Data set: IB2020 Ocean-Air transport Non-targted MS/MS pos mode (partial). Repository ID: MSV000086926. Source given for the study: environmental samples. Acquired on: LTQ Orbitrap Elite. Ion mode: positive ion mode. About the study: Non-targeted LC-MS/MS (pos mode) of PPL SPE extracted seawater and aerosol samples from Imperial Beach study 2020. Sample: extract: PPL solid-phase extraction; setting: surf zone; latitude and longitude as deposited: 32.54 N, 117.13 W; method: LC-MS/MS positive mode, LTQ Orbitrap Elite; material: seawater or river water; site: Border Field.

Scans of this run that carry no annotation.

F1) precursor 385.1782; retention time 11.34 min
mz,intensity
384.1337,1
384.3254,1
385.1416,12
385.1781,100
385.2902,12

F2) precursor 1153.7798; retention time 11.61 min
mz,intensity
77.0401,2
103.1335,2
119.0937,2
130.9012,2
138.8437,2
144.9279,2
193.1562,2
215.8600,2
227.1994,4
309.7484,2
450.2053,2
536.3183,2
543.1396,2
549.1774,2
642.0047,3
718.3542,2
888.9077,2
1000.9647,2
1013.0132,2
1153.7737,100

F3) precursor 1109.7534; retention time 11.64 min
mz,intensity
66.9105,1
71.9654,1
105.1061,1
161.8416,1
217.1724,1
256.1079,1
401.4090,1
462.1822,1
523.7625,1
598.3872,1
718.7803,1
764.0469,1
1083.6560,1
1109.7477,100

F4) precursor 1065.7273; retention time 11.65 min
mz,intensity
1065.7230,100
1065.9163,4
1066.0076,4

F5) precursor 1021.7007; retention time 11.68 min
mz,intensity
1021.6976,100
1021.8827,4
1021.9624,4

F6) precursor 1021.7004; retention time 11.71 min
mz,intensity
1021.6962,100
1021.8742,6
1021.9617,4

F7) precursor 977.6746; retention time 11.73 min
mz,intensity
977.6712,100
977.9207,3

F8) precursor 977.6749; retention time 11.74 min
mz,intensity
977.6706,100
977.8416,4
977.9207,4

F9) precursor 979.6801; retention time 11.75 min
mz,intensity
706.4866,1
979.6764,100

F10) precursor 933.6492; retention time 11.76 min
mz,intensity
933.6443,100
933.8773,3

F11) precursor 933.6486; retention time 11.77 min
mz,intensity
933.6447,100
933.8015,5
933.8784,4

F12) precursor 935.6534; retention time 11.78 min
mz,intensity
933.6451,100
933.8019,5
933.8783,4
935.6509,74

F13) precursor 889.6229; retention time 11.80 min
mz,intensity
889.6199,100
889.7682,4
889.8369,4

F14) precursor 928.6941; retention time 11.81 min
mz,intensity
69.0130,3
794.1436,3
839.5599,5
892.6282,50
893.6326,100
894.6339,16

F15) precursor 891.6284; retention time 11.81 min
mz,intensity
889.6194,100
891.6251,83

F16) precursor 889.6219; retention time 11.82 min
mz,intensity
889.6188,100
889.7645,5
889.8362,4

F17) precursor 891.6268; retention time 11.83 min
mz,intensity
889.6185,70
891.6244,100

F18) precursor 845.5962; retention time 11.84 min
mz,intensity
845.5936,100
845.7303,3
845.7952,4

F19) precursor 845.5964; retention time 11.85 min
mz,intensity
845.5933,100

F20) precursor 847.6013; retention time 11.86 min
mz,intensity
845.5925,100
847.5983,76

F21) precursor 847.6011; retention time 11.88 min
mz,intensity
845.5933,25
847.5992,100

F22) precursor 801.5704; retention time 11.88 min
mz,intensity
801.5673,100

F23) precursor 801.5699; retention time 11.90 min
mz,intensity
801.5670,100

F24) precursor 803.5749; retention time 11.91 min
mz,intensity
801.5675,100
803.5734,94

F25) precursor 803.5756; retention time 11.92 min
mz,intensity
801.5676,37
803.5735,100

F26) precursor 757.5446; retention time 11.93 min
mz,intensity
557.3629,1
757.5414,100

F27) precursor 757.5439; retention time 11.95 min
mz,intensity
757.5411,100

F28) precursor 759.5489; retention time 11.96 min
mz,intensity
757.5406,57
759.5466,100

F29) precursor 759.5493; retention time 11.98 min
mz,intensity
758.5439,100
758.6638,3
758.7133,3
759.5467,70
759.6652,3
759.7167,2

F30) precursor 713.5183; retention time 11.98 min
mz,intensity
513.3375,1
713.5154,100

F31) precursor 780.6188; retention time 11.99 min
mz,intensity
63.9818,11
75.0970,11
184.0725,19
189.8082,15
194.8211,12
227.1999,100
236.7492,13
252.0350,12
410.3466,11
499.0705,12
596.9678,13
608.6866,13
613.9770,11
627.4091,12
732.5555,17

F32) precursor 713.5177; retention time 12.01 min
mz,intensity
713.5147,100

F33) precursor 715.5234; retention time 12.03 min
mz,intensity
714.5184,65
715.5214,100

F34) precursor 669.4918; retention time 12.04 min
mz,intensity
669.4890,100

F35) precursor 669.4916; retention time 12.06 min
mz,intensity
669.4896,100

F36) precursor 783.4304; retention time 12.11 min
mz,intensity
270.9852,11
273.1796,10
329.0274,5
555.2195,100
556.2225,23
783.4274,51

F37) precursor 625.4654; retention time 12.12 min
mz,intensity
625.4628,100

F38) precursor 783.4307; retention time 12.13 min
mz,intensity
270.9852,11
273.1791,9
329.0272,5
555.2191,100
556.2224,21
783.4270,43

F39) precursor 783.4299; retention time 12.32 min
mz,intensity
270.9852,11
273.1792,10
329.0262,5
555.2188,100
556.2220,14
783.4288,53

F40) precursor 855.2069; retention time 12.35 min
mz,intensity
152.8474,5
171.8581,5
185.0222,6
227.1985,12
249.0014,11
289.0584,5
297.1811,34
305.2083,8
327.1901,10
330.2379,5
333.2393,18
341.0503,12
345.2018,11
349.8160,5
353.2071,10
355.2242,30
371.2180,45
373.2295,16
399.2461,15
629.4152,100
765.3827,6
855.2025,55

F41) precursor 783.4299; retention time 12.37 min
mz,intensity
270.9850,11
273.1791,10
329.0266,5
555.2186,100
556.2210,6
783.4274,54

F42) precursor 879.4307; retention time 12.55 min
mz,intensity
270.9848,17
321.1790,20
329.0262,13
577.1993,5
603.2184,100
604.2216,12
879.4249,33

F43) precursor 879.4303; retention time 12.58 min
mz,intensity
270.9858,20
283.2625,4
288.9963,3
321.1798,18
329.0266,12
501.2796,3
577.2034,15
603.2193,100
604.2206,8
629.2300,5
879.4272,44

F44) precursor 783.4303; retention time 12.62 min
mz,intensity
227.1992,6
270.9847,11
273.1789,10
329.0271,6
555.2188,100
783.4283,53

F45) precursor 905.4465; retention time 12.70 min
mz,intensity
270.9850,23
283.2618,4
288.9947,6
321.1785,10
329.0272,17
347.1941,19
603.2189,100
604.2183,7
629.2338,50
905.4403,55

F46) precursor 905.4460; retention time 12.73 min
mz,intensity
270.9849,29
283.2622,3
288.9951,4
321.1789,15
329.0266,21
347.1947,21
501.2796,3
603.2182,100
604.2225,13
629.2344,49
630.2360,9
905.4414,42

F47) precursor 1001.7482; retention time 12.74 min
mz,intensity
62.9578,2
109.1143,2
114.9789,2
124.9587,2
136.9489,2
138.9220,2
142.1132,2
318.3007,2
360.8066,2
381.6982,2
391.1822,2
419.3761,2
444.7422,2
504.3543,1
542.3191,2
664.8811,2
701.4778,22
702.4714,6
724.3661,3
883.6001,2
1001.7429,100

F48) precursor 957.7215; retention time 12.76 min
mz,intensity
60.9090,1
75.9024,1
83.9848,1
87.0868,1
91.1013,1
132.9604,1
151.8470,1
298.9588,1
538.2167,1
616.1006,1
657.4517,23
658.4592,8
777.4150,1
957.7176,100

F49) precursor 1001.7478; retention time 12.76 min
mz,intensity
66.0839,6
68.9616,5
80.9418,6
116.9105,5
122.9197,5
129.8662,9
149.9912,6
154.0891,5
227.0369,6
229.9562,5
276.2000,6
324.2991,6
368.0094,5
427.9321,5
508.3096,5
509.8964,6
523.3138,6
599.8994,6
701.4724,10
815.3645,5
917.7592,6
1001.7409,100

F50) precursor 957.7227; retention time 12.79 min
mz,intensity
59.0483,3
65.9279,3
79.9235,3
107.8531,3
110.8410,4
115.1208,3
142.9687,3
259.0502,4
341.2045,4
418.9306,3
458.1515,3
483.0091,3
574.3115,3
589.1138,4
657.4502,25
658.5956,3
897.3498,4
951.2410,3
957.7179,100

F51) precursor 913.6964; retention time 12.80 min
mz,intensity
124.1081,1
124.9226,1
129.0197,1
168.1620,1
174.0468,1
178.0394,1
243.0646,1
258.0678,1
268.9539,1
271.3199,1
452.4185,1
475.7983,1
479.9219,1
529.1103,1
545.6491,1
613.4263,30
614.4290,7
731.4724,1
797.6628,2
801.5411,1
870.6709,1
913.6918,100

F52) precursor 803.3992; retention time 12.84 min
mz,intensity
230.9926,4
270.9844,22
273.1789,8
288.9959,3
293.1481,13
329.0262,9
527.1831,5
555.2187,100
556.2176,5
575.1878,89
576.1862,4
803.3947,83

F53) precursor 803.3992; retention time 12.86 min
mz,intensity
270.9848,26
273.1793,13
288.9942,4
293.1479,13
309.2761,3
327.1899,3
329.0261,15
527.1873,7
555.2184,100
556.2228,6
575.1875,88
576.1854,6
603.2184,4
803.3953,81

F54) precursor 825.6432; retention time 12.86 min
mz,intensity
190.0492,2
333.9069,2
525.3738,59
526.3796,8
555.2166,4
825.6395,100

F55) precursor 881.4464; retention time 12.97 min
mz,intensity
227.1994,4
270.9850,30
288.9949,5
321.1795,16
322.1814,3
323.1949,16
329.0266,17
603.2192,100
603.3021,3
604.2223,29
605.2349,79
606.2375,19
881.4421,70

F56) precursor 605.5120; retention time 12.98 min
mz,intensity
270.9852,3
323.2546,100
329.0273,8
605.5035,51

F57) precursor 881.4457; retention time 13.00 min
mz,intensity
227.1991,4
270.9850,29
288.9962,5
321.1792,15
323.1946,16
324.1979,4
329.0267,17
603.2190,100
604.2226,29
605.2343,72
606.2374,20
881.4423,64

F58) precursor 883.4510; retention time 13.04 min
mz,intensity
134.0227,4
144.1430,3
270.9841,11
272.9825,6
290.9933,5
321.1780,9
322.1794,6
323.1932,11
324.1960,10
325.2006,5
329.0245,8
330.0272,5
331.0231,5
427.4513,4
603.2163,15
604.2214,31
605.2221,73
606.2368,28
607.2357,43
658.8892,6
673.5432,3
883.4461,100

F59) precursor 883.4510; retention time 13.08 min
mz,intensity
270.9851,17
271.9878,6
272.9828,8
321.1779,12
322.1839,4
323.1937,14
324.1989,7
329.0247,8
330.0338,4
331.0241,6
336.3258,4
411.9427,3
501.5858,3
512.6994,5
603.2172,15
604.2230,40
605.2224,70
606.2396,19
607.2361,56
743.0495,3
861.1238,4
883.4457,100

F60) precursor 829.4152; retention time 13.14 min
mz,intensity
270.9850,11
319.1635,13
329.0265,14
555.2188,100
556.2211,4
601.2033,15
829.4111,29
